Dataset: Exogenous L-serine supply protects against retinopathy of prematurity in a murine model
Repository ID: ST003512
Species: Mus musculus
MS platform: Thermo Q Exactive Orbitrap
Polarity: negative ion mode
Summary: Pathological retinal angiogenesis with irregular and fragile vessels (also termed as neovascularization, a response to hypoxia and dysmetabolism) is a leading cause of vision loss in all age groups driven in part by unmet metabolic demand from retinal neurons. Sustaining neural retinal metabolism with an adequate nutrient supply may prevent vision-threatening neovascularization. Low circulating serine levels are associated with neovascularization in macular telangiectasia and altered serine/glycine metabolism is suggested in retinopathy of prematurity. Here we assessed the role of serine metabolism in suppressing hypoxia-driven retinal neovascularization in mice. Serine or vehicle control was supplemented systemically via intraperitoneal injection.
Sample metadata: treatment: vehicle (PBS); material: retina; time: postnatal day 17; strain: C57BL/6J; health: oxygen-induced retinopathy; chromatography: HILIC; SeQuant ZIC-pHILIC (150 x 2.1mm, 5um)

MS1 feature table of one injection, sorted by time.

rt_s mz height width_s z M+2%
15 221.0293 1.4e4 30 - -
16 94.9956 3.9e4 26 - -
16 279.2318 2.1e4 17 - -
16 293.8898 1.6e4 34 - -
19 84.5460 1.7e4 16 - -
19 115.0135 1.2e4 13 - -
20 73.0156 1.3e4 7 - -
20 281.1144 1.2e4 9 - -
21 139.0055 1.5e4 37 - -
21 197.9924 1.3e4 23 - -
21 115.9381 1.2e4 16 - -
26 123.0185 4.5e4 63 - -
26 162.0293 2.7e4 34 - -
26 190.0607 2.3e4 16 - -
26 100.0027 1.7e4 11 - -
26 148.0865 1.3e4 8 - -
26 156.0400 1.3e4 21 - -
27 147.0742 1.7e4 30 - -
27 178.0971 1.5e4 13 - -
27 183.0296 1.2e4 27 - -
27 231.0874 1.2e4 23 - -
28 117.0192 7.2e4 15 - -
28 107.0545 2.7e4 17 - -
28 201.0961 1.3e4 15 - -
29 135.0185 2.7e4 41 - -
29 97.0030 2.4e4 20 - -
29 106.0475 2.3e4 23 - -
29 78.3692 1.7e4 21 - -
29 88.4720 1.7e4 12 - -
29 93.0194 1.5e4 12 - -
29 92.0129 1.2e4 15 - -
31 151.0497 4.1e4 86 - -
31 143.0810 1.6e4 41 - -
31 90.9700 1.4e4 16 - -
31 216.0513 1.3e4 12 - -
33 83.0376 2.0e4 23 - -
35 149.0705 3.4e4 68 - -
35 137.0705 3.4e4 50 - -
35 203.8675 3.0e4 8 - -
35 221.8236 2.6e4 25 - -
35 88.4714 2.5e4 38 - -
35 78.3693 2.4e4 61 - -
35 217.1081 2.2e4 97 - -
35 186.0850 2.0e4 17 - -
35 826.8677 1.9e4 7 - -
35 150.0487 1.8e4 17 - -
35 78.3385 1.7e4 36 - -
35 258.1096 1.7e4 16 - -
35 263.1038 1.5e4 17 - -
35 280.1303 1.4e4 15 - -
35 279.6143 1.4e4 55 - -
35 204.9332 1.2e4 13 - -
36 204.9988 3.4e4 96 - -
36 219.0873 3.3e4 22 - -
36 135.0378 2.6e4 20 - -
36 249.0881 2.4e4 41 - -
36 228.0989 2.2e4 53 - -
36 233.9833 1.5e4 18 - -
36 313.1743 1.5e4 16 - -
36 258.0984 1.4e4 25 - -
36 265.1195 1.4e4 21 - -
37 94.0034 3.0e4 55 - -
37 126.0657 2.5e4 81 - -
37 204.0512 1.8e4 69 - -
37 206.1033 1.5e4 41 - -
37 132.0278 1.3e4 140 - -
39 135.9436 1.7e4 62 - -
40 178.0718 4.9e4 46 - -
40 107.0142 4.6e4 20 - -
40 96.0441 2.5e4 59 - -
40 205.1080 2.3e4 107 - -
40 233.9229 1.8e4 38 - -
40 134.0166 1.5e4 30 - -
40 192.0511 1.4e4 13 - -
40 353.8847 1.4e4 30 - -
41 123.0297 3.9e4 143 - -
41 161.0534 1.3e4 28 - -
43 84.5493 2.3e4 42 - -
43 83.0100 2.3e4 22 - -
43 189.0403 1.9e4 89 - -
43 124.0138 1.4e4 13 - -
44 164.0450 6.7e4 144 - -
44 75.0074 3.3e4 30 - -
44 192.0875 3.0e4 30 - -
44 111.0379 2.3e4 124 - -
44 109.0186 2.0e4 40 - -
44 221.8283 1.6e4 15 - -
44 905.9394 1.2e4 45 - -
45 120.0189 9.4e4 150 - -
45 176.0562 6.2e4 142 - -
45 159.0297 5.9e4 111 - -
45 185.0454 4.0e4 38 - -
45 257.1144 3.9e4 45 - -
45 174.0406 3.9e4 69 - -
45 231.0986 3.9e4 55 - -
45 120.0427 3.2e4 42 - -
45 149.0341 2.4e4 106 - -
45 185.0566 2.3e4 37 - -
45 153.0654 2.1e4 90 - -
45 93.0195 2.1e4 13 - -
45 83.0377 1.8e4 8 - -
45 171.0297 1.8e4 30 - -
45 139.0690 1.8e4 15 - -
45 211.0803 1.7e4 58 - -
45 285.1093 1.5e4 12 - -
45 92.0128 1.4e4 13 - -
45 231.0873 1.4e4 22 - -
47 214.0720 1.0e5 150 - -
47 169.0504 9.5e4 50 - -
47 79.0289 7.5e4 18 - -
47 110.0426 7.4e4 146 - -
47 137.0454 6.9e4 81 - -
47 176.0814 6.8e4 187 - -
47 199.0611 6.6e4 18 - -
47 67.0288 6.4e4 17 - -
47 193.0716 6.2e4 132 - -
47 224.0928 5.5e4 65 - -
47 117.0444 5.3e4 53 - -
47 205.0716 5.0e4 111 - -
47 94.0398 4.9e4 76 - -
47 178.0606 4.9e4 143 - -
47 149.0817 4.3e4 53 - -
47 251.1037 4.2e4 85 - -
47 144.0426 4.2e4 126 - -
47 141.0191 3.8e4 21 - -
47 132.0188 3.8e4 49 - -
47 108.0439 3.6e4 7 - -
47 267.0987 3.4e4 26 - -
47 119.0430 3.3e4 28 - -
47 256.0939 3.2e4 30 - -
47 186.0658 3.0e4 29 - -
47 208.0614 2.9e4 38 - -
47 217.0717 2.6e4 54 - -
47 78.3702 2.5e4 13 - -
47 202.1083 2.5e4 30 - -
47 178.0971 2.5e4 13 - -
47 230.0670 2.4e4 61 - -
47 259.0937 2.3e4 50 - -
47 203.0672 2.3e4 53 - -
47 271.0936 2.2e4 34 - -
47 462.2171 2.1e4 40 - -
47 156.0300 2.0e4 44 - -
47 132.0301 1.9e4 57 - -
47 88.4724 1.8e4 19 - -
47 353.8871 1.8e4 62 - -
47 188.0644 1.8e4 22 - -
47 69.9037 1.6e4 42 - -
47 238.1084 1.6e4 48 - -
47 629.1286 1.5e4 50 - -
47 82.0478 1.5e4 8 - -
47 180.0400 1.4e4 11 - -
47 213.0959 1.3e4 11 - -
47 280.1304 1.3e4 9 - -
47 211.0611 1.2e4 21 - -
48 107.0548 6.3e4 32 - -
48 158.0537 4.4e4 156 - -
48 269.1144 3.9e4 32 - -
48 282.1097 3.3e4 26 - -
48 167.0559 2.9e4 77 - -
48 141.0290 1.6e4 21 - -
48 258.9198 1.5e4 21 - -
48 261.1092 1.4e4 11 - -
48 233.9832 1.4e4 16 - -
48 236.0929 1.4e4 21 - -
48 165.0654 1.3e4 20 - -
49 94.9960 3.2e4 38 - -
49 102.0084 1.8e4 17 - -
49 232.1190 1.6e4 52 - -
51 215.8362 2.5e4 86 - -
51 85.0394 2.1e4 36 - -
51 212.8333 1.8e4 11 - -
51 162.0406 1.6e4 49 - -
51 196.9707 1.6e4 22 - -
51 238.0719 1.4e4 7 - -
52 127.0498 6.0e4 150 - -
52 172.0694 5.2e4 77 - -
52 180.0763 4.3e4 54 - -
52 218.0669 3.4e4 58 - -
52 253.0831 3.0e4 64 - -
52 168.0763 2.7e4 24 - -
52 175.0974 2.6e4 94 - -
52 214.0913 2.6e4 130 - -
52 245.1144 2.6e4 21 - -
52 294.1096 2.1e4 15 - -
52 244.1190 2.0e4 69 - -
52 260.1140 2.0e4 21 - -
52 153.0766 1.8e4 62 - -
52 273.1094 1.8e4 28 - -
53 151.0610 1.1e5 140 - -
53 135.0661 1.1e5 100 - -
53 164.0814 1.1e5 142 - -
53 174.0658 1.0e5 148 - -
53 135.0297 1.0e5 113 - -
53 199.0722 9.6e4 134 - -
53 188.0926 9.1e4 135 - -
53 142.0395 8.7e4 77 - -
53 200.0563 8.0e4 140 - -
53 147.0297 7.9e4 85 - -
53 229.0829 7.9e4 136 - -
53 166.0606 7.8e4 139 - -
53 201.0879 7.7e4 165 - -
53 152.0450 7.5e4 144 - -
53 84.0190 7.4e4 134 - -
53 187.0722 7.4e4 49 - -
53 104.0241 7.2e4 42 - -
53 119.0348 6.5e4 95 - -
53 123.0661 5.8e4 50 - -
53 94.0285 5.7e4 126 - -
53 223.0724 5.7e4 49 - -
53 139.0498 5.6e4 74 - -
53 164.0562 5.5e4 114 - -
53 218.1033 5.4e4 93 - -
53 215.0672 5.0e4 34 - -
53 172.0501 4.7e4 36 - -
53 242.1034 4.7e4 149 - -
53 213.0767 4.4e4 36 - -
53 197.0566 4.3e4 73 - -
53 160.0694 4.2e4 49 - -
53 195.0661 3.5e4 37 - -
53 238.0833 3.4e4 84 - -
53 173.0566 3.3e4 7 - -
53 181.0504 3.2e4 50 - -
53 176.0644 2.9e4 81 - -
53 246.0983 2.8e4 41 - -
53 192.0763 2.8e4 72 - -
53 244.0827 2.6e4 16 - -
53 254.1035 2.4e4 28 - -
53 284.1254 2.3e4 20 - -
53 235.0724 2.2e4 38 - -
53 103.0288 2.1e4 76 - -
53 279.1100 1.9e4 42 - -
53 132.0827 1.7e4 117 - -
53 247.0935 1.7e4 19 - -
53 291.1100 1.7e4 25 - -
53 100.6618 1.6e4 19 - -
53 276.0990 1.6e4 15 - -
53 256.1191 1.6e4 12 - -
53 132.0317 1.4e4 32 - -
57 234.0982 2.5e4 44 - -
57 96.9835 2.4e4 111 - -
57 299.1475 2.1e4 24 - -
57 129.0317 1.7e4 38 - -
57 221.8313 1.6e4 10 - -
60 166.9822 6.4e4 148 - -
60 140.0450 5.0e4 88 - -
60 222.0770 4.0e4 39 - -
60 139.0610 4.0e4 98 - -
60 179.0923 3.6e4 54 - -
60 122.0538 3.4e4 109 - -
60 137.0534 3.4e4 82 - -
60 191.0753 1.9e4 81 - -
60 281.1143 1.9e4 45 - -
60 93.0194 1.8e4 56 - -
60 245.0778 1.7e4 23 - -
60 265.1195 1.4e4 10 - -
60 209.0818 1.3e4 26 - -
60 202.0801 1.3e4 12 - -
61 98.0347 6.8e4 55 - -
61 146.0537 6.5e4 324 - -
61 191.0559 5.6e4 148 - -
61 206.0668 3.5e4 37 - -
61 93.0445 3.3e4 37 - -
61 176.0926 3.3e4 137 - -
61 93.0275 2.8e4 42 - -
61 84.5483 2.4e4 53 - -
61 226.0913 1.9e4 36 - -
61 186.0850 1.7e4 30 - -
61 219.0986 1.7e4 8 - -
61 134.0166 1.6e4 28 - -
61 92.0128 1.5e4 8 - -
61 143.0810 1.4e4 13 - -
61 305.1257 1.3e4 7 - -
63 108.0319 5.7e4 82 - -
63 189.0878 5.6e4 90 - -
63 107.0152 5.3e4 17 - -
63 83.0100 2.3e4 48 - -
63 178.9822 2.0e4 145 - -
63 100.6610 1.6e4 74 - -
63 313.1737 1.5e4 24 - -
63 257.0780 1.4e4 7 - -
63 78.3385 1.3e4 10 - -
63 131.0078 1.2e4 18 - -
64 471.1163 1.4e4 14 - -
64 258.0982 1.4e4 10 - -
64 162.0850 1.3e4 16 - -
64 198.0405 1.3e4 38 - -
65 188.0644 1.5e4 14 - -
65 91.0122 1.3e4 59 - -
65 150.0487 1.3e4 12 - -
68 125.8975 2.0e4 66 - -
68 221.8356 1.8e4 27 - -
68 150.9963 1.5e4 36 - -
68 69.9034 1.3e4 12 - -
69 107.9327 3.7e4 17 - -
69 94.9960 3.4e4 37 - -
69 83.0374 2.3e4 53 - -
69 221.0294 1.7e4 25 - -
69 100.9843 1.5e4 20 - -
69 396.8635 1.5e4 9 - -
70 183.0296 1.3e4 14 - -
70 128.0337 1.2e4 10 - -
70 82.0478 1.2e4 21 - -
72 107.0550 6.0e4 21 - -
72 183.0100 1.3e4 19 - -
76 188.0814 4.8e4 12 - -
76 214.1084 3.5e4 115 - -
76 268.0940 2.7e4 92 - -
76 276.0991 2.1e4 26 - -
76 148.0864 1.9e4 92 - -
76 185.0647 1.8e4 12 - -
76 273.1093 1.6e4 52 - -
76 88.4720 1.6e4 77 - -
76 167.0347 1.5e4 29 - -
76 145.0387 1.4e4 18 - -
76 209.0566 1.4e4 35 - -
76 238.1084 1.4e4 12 - -
76 257.0780 1.2e4 9 - -
77 253.1194 2.2e4 56 - -
78 107.0147 6.5e4 32 - -
78 266.1148 4.1e4 22 - -
78 226.1084 2.9e4 22 - -
78 129.0443 2.9e4 12 - -
78 190.0800 2.4e4 124 - -
78 120.0314 2.1e4 38 - -
78 178.0970 2.0e4 32 - -
78 271.0937 1.7e4 39 - -
78 202.0800 1.5e4 27 - -
78 166.0970 1.5e4 72 - -
78 231.0874 1.4e4 27 - -
78 308.1253 1.4e4 11 - -
80 154.0606 4.0e4 149 - -
80 105.0318 2.0e4 56 - -
80 265.1195 1.7e4 68 - -
80 256.1191 1.5e4 16 - -
80 72.0078 1.5e4 20 - -
80 69.9035 1.5e4 27 - -
80 134.0169 1.4e4 9 - -
80 211.0612 1.2e4 16 - -
81 69.0081 7.3e4 96 - -
81 174.0851 2.0e4 85 - -
81 629.1297 1.6e4 53 - -
81 146.0474 1.5e4 51 - -
81 826.8377 1.2e4 11 - -
82 106.0586 5.3e4 7 - -
82 299.1474 1.9e4 5 - -
82 256.9598 1.8e4 44 - -
82 158.0582 1.7e4 35 - -
82 574.1859 1.6e4 8 - -
82 117.9272 1.5e4 32 - -
82 121.0029 1.5e4 24 - -
82 254.2194 1.4e4 20 - -
84 143.0472 1.9e4 41 - -
84 258.9198 1.8e4 56 - -
84 91.0129 1.5e4 56 - -
84 216.0512 1.2e4 11 - -
85 217.0829 4.9e4 55 - -
85 78.3692 3.2e4 5 - -
85 178.0800 2.8e4 78 - -
85 115.5550 2.1e4 84 - -
85 87.0438 2.1e4 30 - -
85 69.9036 2.1e4 8 - -
85 196.9707 1.6e4 18 - -
85 78.3387 1.6e4 26 - -
85 905.9450 1.5e4 23 - -
86 219.0986 1.8e4 26 - -
86 279.1099 1.8e4 28 - -
86 233.9832 1.3e4 11 - -
88 267.1100 1.3e4 15 - -
91 271.1301 1.9e4 40 - -
91 84.5515 1.8e4 10 - -
91 100.6615 1.7e4 19 - -
91 185.0648 1.3e4 8 - -
92 239.0673 2.0e4 80 - -
92 132.0303 1.7e4 51 - -
93 78.3697 2.4e4 22 - -
93 242.0781 1.6e4 30 - -
97 196.8653 3.1e4 26 - -
97 84.5520 2.9e4 15 - -
97 233.1534 2.2e4 69 - -
97 88.4716 2.1e4 13 - -
97 279.6139 1.9e4 9 - -
97 267.2318 1.8e4 20 - -
97 134.0164 1.8e4 40 - -
97 187.1801 1.6e4 77 - -
97 195.0872 1.6e4 62 - -
97 109.0029 1.4e4 41 - -
97 129.0316 1.4e4 40 - -
97 226.4885 1.3e4 11 - -
97 905.9385 1.2e4 16 - -
99 221.1030 1.7e4 9 - -
99 145.0141 1.4e4 26 - -
99 130.0270 1.2e4 8 - -
100 151.0691 2.8e4 128 - -
100 181.0716 2.7e4 57 - -
100 186.0406 2.5e4 127 - -
100 178.0970 1.9e4 59 - -
100 183.0101 1.8e4 23 - -
100 109.0186 1.7e4 93 - -
100 139.0691 1.7e4 34 - -
100 232.1190 1.5e4 15 - -
